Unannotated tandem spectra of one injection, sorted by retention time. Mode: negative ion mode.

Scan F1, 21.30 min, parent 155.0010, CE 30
59.013:100

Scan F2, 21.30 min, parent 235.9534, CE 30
61.987:100 217.910:4

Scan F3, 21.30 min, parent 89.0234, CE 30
58.062:1 71.013:2 87.008:2 89.024:100

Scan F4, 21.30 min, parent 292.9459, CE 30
232.925:16 274.881:100

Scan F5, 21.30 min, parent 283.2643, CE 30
283.264:100

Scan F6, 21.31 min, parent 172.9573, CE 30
154.947:100 172.957:13

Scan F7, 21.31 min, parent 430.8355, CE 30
412.825:100

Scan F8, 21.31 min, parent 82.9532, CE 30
66.958:4 82.953:100

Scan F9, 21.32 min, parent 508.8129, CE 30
412.825:5 490.802:37 508.813:100

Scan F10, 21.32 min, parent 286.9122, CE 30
232.925:100

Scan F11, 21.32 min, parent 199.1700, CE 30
155.107:1 199.170:100

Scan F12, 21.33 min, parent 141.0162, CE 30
59.013:100 94.129:13 116.149:13 121.111:15

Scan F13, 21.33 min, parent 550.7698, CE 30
274.881:10 508.815:2 532.759:58 542.893:2 550.770:100

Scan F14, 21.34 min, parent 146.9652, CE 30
52.268:9 58.573:8 61.987:100 107.279:9 124.359:10 130.213:8

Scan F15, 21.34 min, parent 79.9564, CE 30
79.910:1 79.956:100

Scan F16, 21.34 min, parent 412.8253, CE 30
82.953:3 370.868:1 412.825:100

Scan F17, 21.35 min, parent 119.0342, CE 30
50.962:100 65.029:93 79.143:80 85.701:93 92.891:97 101.529:92 111.160:89

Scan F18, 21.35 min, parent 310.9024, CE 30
274.881:100 292.892:58

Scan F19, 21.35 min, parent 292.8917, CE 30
232.925:15 274.881:100 292.892:25

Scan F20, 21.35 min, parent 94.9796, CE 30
76.969:100 94.980:27

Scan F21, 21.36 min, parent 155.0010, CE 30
59.013:100

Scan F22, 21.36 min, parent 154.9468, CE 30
59.013:100 154.947:27

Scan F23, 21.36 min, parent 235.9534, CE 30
61.987:100

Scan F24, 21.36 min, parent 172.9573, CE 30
154.947:100 172.957:13

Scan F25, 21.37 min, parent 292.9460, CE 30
232.925:16 274.881:100

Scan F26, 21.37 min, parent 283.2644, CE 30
283.264:100

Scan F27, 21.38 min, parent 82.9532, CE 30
66.958:3 82.953:100

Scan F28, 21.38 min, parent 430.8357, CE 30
412.825:100

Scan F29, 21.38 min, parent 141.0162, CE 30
52.263:14 59.013:100 60.865:16 73.172:16 97.230:15 113.206:17

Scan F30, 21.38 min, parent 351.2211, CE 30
116.928:36 227.174:8 255.233:100 274.881:21 292.892:22 314.874:6 332.846:8

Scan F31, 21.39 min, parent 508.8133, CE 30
412.825:5 490.802:37 508.813:100

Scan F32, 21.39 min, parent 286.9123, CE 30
232.925:100

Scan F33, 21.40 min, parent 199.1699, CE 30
155.107:1 199.170:100

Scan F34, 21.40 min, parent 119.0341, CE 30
75.039:100 85.886:90 91.899:99 93.042:98

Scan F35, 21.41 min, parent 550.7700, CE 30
111.857:3 113.078:3 227.961:5 274.881:6 321.968:3 341.801:3 392.703:3 451.176:3 532.759:56 550.770:100

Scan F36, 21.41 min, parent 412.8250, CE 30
82.953:3 254.907:1 314.874:1 370.868:1 412.825:100

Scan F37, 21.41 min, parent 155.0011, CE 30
59.013:100

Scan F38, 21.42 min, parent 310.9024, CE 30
274.881:100 292.892:56

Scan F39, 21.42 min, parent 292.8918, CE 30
232.925:16 274.881:100 292.892:25

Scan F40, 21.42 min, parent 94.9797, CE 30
76.969:100 94.980:29

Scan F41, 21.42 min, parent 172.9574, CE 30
154.947:100 172.957:13

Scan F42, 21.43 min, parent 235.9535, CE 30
61.987:100

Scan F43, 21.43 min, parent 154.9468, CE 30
59.013:100 154.947:28

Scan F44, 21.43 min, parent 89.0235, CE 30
61.520:1 71.013:2 75.123:1 87.007:1 89.024:100

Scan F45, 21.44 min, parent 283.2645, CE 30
283.264:100

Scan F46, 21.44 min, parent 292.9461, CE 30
232.925:15 274.881:100

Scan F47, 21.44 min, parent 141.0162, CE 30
51.843:14 52.708:15 53.615:13 59.013:100 60.307:13 75.368:15 83.285:13 92.431:14 111.613:14 115.612:14

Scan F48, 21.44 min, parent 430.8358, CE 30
412.826:100

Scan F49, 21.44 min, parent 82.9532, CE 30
66.958:4 82.953:100

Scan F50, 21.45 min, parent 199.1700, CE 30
198.954:1 199.098:1 199.134:5 199.170:100

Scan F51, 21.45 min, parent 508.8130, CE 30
412.825:4 490.802:36 508.813:100

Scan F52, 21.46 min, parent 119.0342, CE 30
76.914:82 94.029:100 96.020:85 101.076:85

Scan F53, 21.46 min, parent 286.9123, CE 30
232.925:100

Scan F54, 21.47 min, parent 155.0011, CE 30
59.013:100

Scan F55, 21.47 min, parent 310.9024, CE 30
274.881:100 292.892:57

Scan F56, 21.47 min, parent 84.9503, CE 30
68.955:3 84.950:100

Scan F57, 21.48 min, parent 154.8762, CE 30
59.013:100

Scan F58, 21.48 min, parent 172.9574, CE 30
154.947:100 172.957:13

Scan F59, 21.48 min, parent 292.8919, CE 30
232.925:15 274.881:100 292.892:25

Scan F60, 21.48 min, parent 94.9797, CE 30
76.969:100 94.980:28

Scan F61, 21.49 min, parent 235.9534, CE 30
61.987:100

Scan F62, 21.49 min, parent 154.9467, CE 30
59.013:100 154.947:26

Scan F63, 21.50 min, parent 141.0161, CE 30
59.013:100 62.389:17 63.385:14 66.327:13 82.478:17 119.609:15 123.150:14 131.401:16 137.802:15

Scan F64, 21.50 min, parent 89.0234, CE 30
71.013:1 87.008:2 89.023:100

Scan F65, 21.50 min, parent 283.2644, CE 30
283.264:100

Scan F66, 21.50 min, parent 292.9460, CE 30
232.925:15 274.881:100

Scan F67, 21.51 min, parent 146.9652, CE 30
50.698:10 61.987:100 65.353:9 70.440:9 82.207:9 88.144:9 95.698:10 96.480:9 96.684:9 99.903:9

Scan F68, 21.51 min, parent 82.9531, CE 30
66.958:4 82.953:100

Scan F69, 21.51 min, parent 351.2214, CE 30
116.928:41 255.233:100 274.881:21 292.892:15 314.874:8 332.845:9

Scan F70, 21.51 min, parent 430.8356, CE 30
412.825:100

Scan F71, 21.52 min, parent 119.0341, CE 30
68.510:83 70.275:83 79.635:82 85.886:91 94.585:81 107.285:100

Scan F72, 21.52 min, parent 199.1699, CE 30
198.954:1 199.134:5 199.170:100

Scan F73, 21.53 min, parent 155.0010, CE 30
59.013:100

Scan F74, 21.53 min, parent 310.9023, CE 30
274.881:100 292.892:57

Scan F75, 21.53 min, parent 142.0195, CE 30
59.013:89 60.016:100 132.089:36

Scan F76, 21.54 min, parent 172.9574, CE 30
154.947:100 172.957:14

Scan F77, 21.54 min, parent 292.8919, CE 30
232.925:14 274.881:100 292.892:26

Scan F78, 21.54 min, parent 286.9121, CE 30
232.925:100

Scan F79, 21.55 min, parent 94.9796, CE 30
76.969:100 94.980:29

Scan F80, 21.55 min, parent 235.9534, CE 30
61.987:100

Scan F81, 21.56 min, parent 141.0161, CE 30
59.013:100 62.545:19 68.310:20 73.327:20 76.514:18 77.422:19 77.623:22 87.045:18 95.376:20 119.096:20

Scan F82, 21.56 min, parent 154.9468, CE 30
59.013:100 154.947:23

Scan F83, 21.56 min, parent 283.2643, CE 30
283.264:100

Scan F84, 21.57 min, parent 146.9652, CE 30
59.191:8 61.987:100 63.623:8 89.049:8 111.671:9

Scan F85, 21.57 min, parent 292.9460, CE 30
232.925:15 274.881:100

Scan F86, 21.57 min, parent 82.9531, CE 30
66.958:4 82.953:100

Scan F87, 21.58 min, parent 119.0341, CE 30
57.277:68 63.127:57 76.199:69 76.261:58 85.891:73 94.029:100

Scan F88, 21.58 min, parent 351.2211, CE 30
116.928:44 255.233:100 274.881:20 292.892:17 314.873:7 332.846:8

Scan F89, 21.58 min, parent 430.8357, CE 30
412.825:100

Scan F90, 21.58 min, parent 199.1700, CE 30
198.954:1 199.098:1 199.134:5 199.170:100

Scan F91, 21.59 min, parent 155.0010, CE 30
59.013:100

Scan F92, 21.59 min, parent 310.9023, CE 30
274.881:100 292.892:56

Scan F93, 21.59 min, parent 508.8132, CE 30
412.825:5 490.802:38 508.813:100

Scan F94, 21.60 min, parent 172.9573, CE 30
154.947:100 172.957:13

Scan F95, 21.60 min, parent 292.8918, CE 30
232.925:16 274.881:100 292.892:26

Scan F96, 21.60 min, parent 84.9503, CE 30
68.955:3 84.950:100

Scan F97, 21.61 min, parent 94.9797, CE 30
76.969:100 94.980:28

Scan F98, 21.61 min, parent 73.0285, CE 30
72.988:1 73.028:100

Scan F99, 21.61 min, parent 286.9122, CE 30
232.925:100

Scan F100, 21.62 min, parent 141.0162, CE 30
50.704:11 58.479:11 59.013:100 63.795:13 74.232:12 77.636:13 85.895:14 106.757:14 116.101:11

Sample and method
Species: Mus musculus
MS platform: Thermo Q Exactive HF-X Orbitrap
This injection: genotype: hepatic Pptc7 knockout; material: Liver; treatment: fasting 18 h; extract: acetonitrile/methanol/water 4/4/2; method: HILIC negative mode; chromatography: HILIC; Merck ZIC-HILIC (2.1x100 mm, 3.5 μm)
Title: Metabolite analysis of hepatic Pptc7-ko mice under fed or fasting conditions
